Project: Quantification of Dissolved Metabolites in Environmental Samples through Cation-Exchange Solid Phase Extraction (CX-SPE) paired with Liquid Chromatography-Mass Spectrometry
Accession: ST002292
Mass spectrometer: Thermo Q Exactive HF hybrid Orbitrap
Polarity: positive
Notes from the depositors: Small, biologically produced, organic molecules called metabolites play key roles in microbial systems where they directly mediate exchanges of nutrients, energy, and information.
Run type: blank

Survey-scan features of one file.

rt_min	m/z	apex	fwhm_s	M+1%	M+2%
6.01	467.147	1.9e4	15	-	-
6.01	233.112	1.9e4	8	-	-
6.01	141.102	1.9e4	8	-	-
6.01	163.123	1.8e4	9	-	-
6.01	344.228	1.6e4	12	-	-
6.01	316.321	1.4e4	16	-	-
6.01	151.123	1.3e4	7	-	-
6.03	97.084	4.5e4	27	-	-
6.03	100.051	2.2e4	32	-	-
6.03	256.264	2.1e4	44	-	-
6.03	85.040	1.8e4	28	-	-
6.03	182.118	1.7e4	7	-	-
6.03	242.284	1.6e4	12	-	-
6.06	290.269	7.6e4	520	-	-
6.06	84.081	4.0e4	17	-	-
6.06	156.102	2.2e4	71	-	-
6.06	399.972	2.1e4	15	-	-
6.06	149.060	2.0e4	97	-	-
6.06	211.294	1.9e4	8	-	-
6.06	403.234	1.8e4	10	-	-
6.07	217.089	1.7e4	25	-	-
6.07	261.160	1.7e4	21	-	-
6.09	369.102	2.4e4	8	-	-
6.09	335.978	1.9e4	37	-	-
6.09	164.118	1.8e4	35	-	-
6.09	82.049	1.5e4	17	-	-
6.10	217.107	2.0e4	25	-	-
6.12	94.053	1.7e4	8	-	-
6.12	105.070	1.6e4	12	-	-
6.12	190.097	1.5e4	25	-	-
6.13	178.986	2.1e4	79	-	-
6.13	152.118	1.9e4	13	-	-
6.13	335.159	1.7e4	15	-	-
6.13	227.176	1.5e4	6	-	-
6.15	424.186	8.5e4	505	-	-
6.15	250.144	4.1e4	31	-	-
6.15	145.076	2.0e4	54	-	-
6.15	153.066	1.8e4	5	-	-
6.15	464.993	1.7e4	6	-	-
6.15	289.249	1.6e4	7	-	-
6.15	88.022	1.5e4	14	-	-
6.15	170.097	1.4e4	16	-	-
6.17	343.296	6.3e4	275	-	-
6.17	222.113	4.4e4	25	-	-
6.17	394.190	3.9e4	116	-	-
6.17	177.113	2.7e4	13	-	-
6.17	371.229	2.4e4	40	-	-
6.17	121.076	2.0e4	19	-	-
6.17	372.961	2.0e4	33	-	-
6.17	228.215	1.9e4	11	-	-
6.17	164.093	1.9e4	16	-	-
6.17	78.956	1.8e4	20	-	-
6.17	370.186	1.7e4	31	-	-
6.17	695.145	1.7e4	21	-	-
6.17	308.197	1.6e4	7	-	-
6.17	304.176	1.5e4	11	-	-
6.17	182.118	1.5e4	18	-	-
6.18	243.150	2.8e4	259	-	-
6.18	663.453	2.4e4	54	-	-
6.18	198.112	1.7e4	31	-	-
6.20	100.087	1.6e4	9	-	-
6.20	328.202	1.6e4	8	-	-
6.20	524.217	1.6e4	11	-	-
6.20	283.165	1.6e4	29	-	-
6.20	170.154	1.4e4	9	-	-
6.21	212.164	2.2e4	24	-	-
6.21	220.169	2.1e4	59	-	-
6.21	150.091	1.7e4	15	-	-
6.21	230.118	1.7e4	13	-	-
6.23	111.075	2.2e4	17	-	-
6.23	143.118	1.9e4	25	-	-
6.23	145.985	1.5e4	26	-	-
6.25	210.185	1.7e4	19	-	-
6.25	211.169	1.4e4	7	-	-
6.26	261.160	1.8e4	10	-	-
6.26	368.601	1.5e4	6	-	-
6.26	252.137	1.5e4	9	-	-
6.28	181.109	1.7e4	14	-	-
6.28	165.139	1.7e4	16	-	-
6.29	421.233	2.1e4	21	-	-
6.29	257.165	1.8e4	9	-	-
6.29	339.264	1.8e4	19	-	-
6.29	138.055	1.7e4	7	-	-
6.29	140.143	1.5e4	9	-	-
6.29	242.284	1.5e4	11	-	-
6.31	170.027	1.8e4	9	-	-
6.32	140.986	2.2e4	50	-	-
6.32	101.108	1.9e4	20	-	-
6.32	344.228	1.8e4	26	-	-
6.32	258.243	1.5e4	15	-	-
6.34	125.090	7.1e4	287	-	-
6.34	354.337	3.0e4	17	-	-
6.34	244.264	2.9e4	21	-	-
6.34	166.086	2.2e4	85	-	-
6.34	247.166	1.9e4	22	-	-
6.34	388.196	1.7e4	27	-	-
6.34	216.124	1.7e4	9	-	-
6.34	170.129	1.6e4	9	-	-
6.34	289.249	1.2e4	8	-	-
6.36	126.077	3.6e4	9	-	-
6.36	156.138	1.5e4	13	-	-
6.36	230.118	1.4e4	7	-	-
6.37	119.090	1.5e4	9	-	-
6.39	241.003	1.9e4	13	-	-
6.39	340.348	1.9e4	8	-	-
6.39	159.030	1.6e4	20	-	-
6.39	163.087	1.5e4	11	-	-
6.39	111.081	1.5e4	13	-	-
6.40	108.081	1.7e4	48	-	-
6.40	475.143	1.6e4	11	-	-
6.40	134.118	1.3e4	14	-	-
6.42	370.234	1.6e4	7	-	-
6.42	300.202	1.3e4	8	-	-
6.43	209.013	2.2e4	18	-	-
6.43	212.258	2.0e4	9	-	-
6.43	158.118	1.7e4	9	-	-
6.45	336.147	3.6e4	150	-	-
6.45	261.121	2.8e4	137	-	-
6.45	268.155	2.1e4	35	-	-
6.45	105.034	1.8e4	58	-	-
6.45	257.165	1.6e4	7	-	-
6.45	318.170	1.6e4	11	-	-
6.45	182.190	1.5e4	7	-	-
6.45	258.279	1.5e4	15	-	-
6.47	385.197	1.7e4	9	-	-
6.47	319.054	1.5e4	10	-	-
6.47	215.088	1.5e4	10	-	-
6.47	613.245	1.4e4	7	-	-
6.47	452.322	1.3e4	7	-	-
6.48	340.123	2.6e4	23	-	-
6.48	550.709	2.5e4	26	-	-
6.48	61.061	2.3e4	40	-	-
6.48	318.155	1.9e4	15	-	-
6.48	148.097	1.7e4	7	-	-
6.48	579.688	1.6e4	8	-	-
6.48	304.248	1.6e4	5	-	-
6.50	164.067	1.6e4	9	-	-
6.50	82.053	1.6e4	9	-	-
6.50	240.233	1.5e4	6	-	-
6.50	202.216	1.5e4	9	-	-
6.53	255.207	1.9e4	35	-	-
6.53	212.164	1.8e4	30	-	-
6.54	170.118	2.5e4	177	-	-
6.56	143.082	9.6e4	4	-	-
6.56	138.066	8.9e4	4	-	-
6.56	157.097	8.9e4	4	-	-
6.56	177.113	8.5e4	6	-	-
6.56	153.077	8.1e4	7	-	-
6.56	89.035	7.8e4	7	-	-
6.56	354.336	7.7e4	4	-	-
6.56	108.056	7.4e4	4	-	-
6.56	207.124	7.4e4	4	-	-
6.56	175.098	7.3e4	4	-	-
6.56	153.102	7.1e4	4	-	-
6.56	180.113	6.6e4	6	-	-
6.56	94.046	6.5e4	7	-	-
6.56	195.088	6.1e4	4	-	-
6.56	169.097	6.0e4	5	-	-
6.56	189.113	5.7e4	57	-	-
6.56	164.118	5.7e4	7	-	-
6.56	162.103	5.6e4	7	-	-
6.56	191.129	5.2e4	7	-	-
6.56	216.124	5.0e4	6	-	-
6.56	178.098	4.5e4	8	-	-
6.56	194.129	4.0e4	24	-	-
6.56	381.110	3.8e4	20	-	-
6.56	246.134	3.5e4	90	-	-
6.56	185.129	2.9e4	6	-	-
6.56	153.066	2.6e4	8	-	-
6.56	273.147	2.5e4	13	-	-
6.56	244.118	2.5e4	8	-	-
6.56	167.118	2.2e4	13	-	-
6.58	91.095	2.8e4	268	-	-
6.59	78.956	1.9e4	15	-	-
6.59	134.096	1.7e4	23	-	-
6.61	121.029	3.0e4	303	-	-
6.61	227.175	2.5e4	31	-	-
6.61	140.959	1.9e4	25	-	-
6.62	185.165	2.5e4	46	-	-
6.62	247.166	2.3e4	18	-	-
6.62	222.149	2.3e4	29	-	-
6.62	119.090	1.5e4	8	-	-
6.62	208.181	1.4e4	8	-	-
6.64	401.248	4.1e4	256	-	-
6.64	261.160	2.6e4	25	-	-
6.64	148.097	2.1e4	9	-	-
6.64	86.097	2.0e4	31	-	-
6.64	304.175	1.5e4	6	-	-
6.64	344.299	1.4e4	7	-	-
6.65	312.041	2.5e4	109	-	-
6.65	209.013	2.0e4	15	-	-
6.65	89.060	1.9e4	26	-	-
6.65	124.039	1.9e4	31	-	-
6.65	210.185	1.8e4	9	-	-
6.65	215.077	1.6e4	19	-	-
6.67	505.221	6.9e4	57	-	-
6.67	109.102	2.2e4	36	-	-
6.68	195.113	2.2e4	43	-	-
6.68	493.327	1.9e4	10	-	-
6.68	371.229	1.9e4	30	-	-
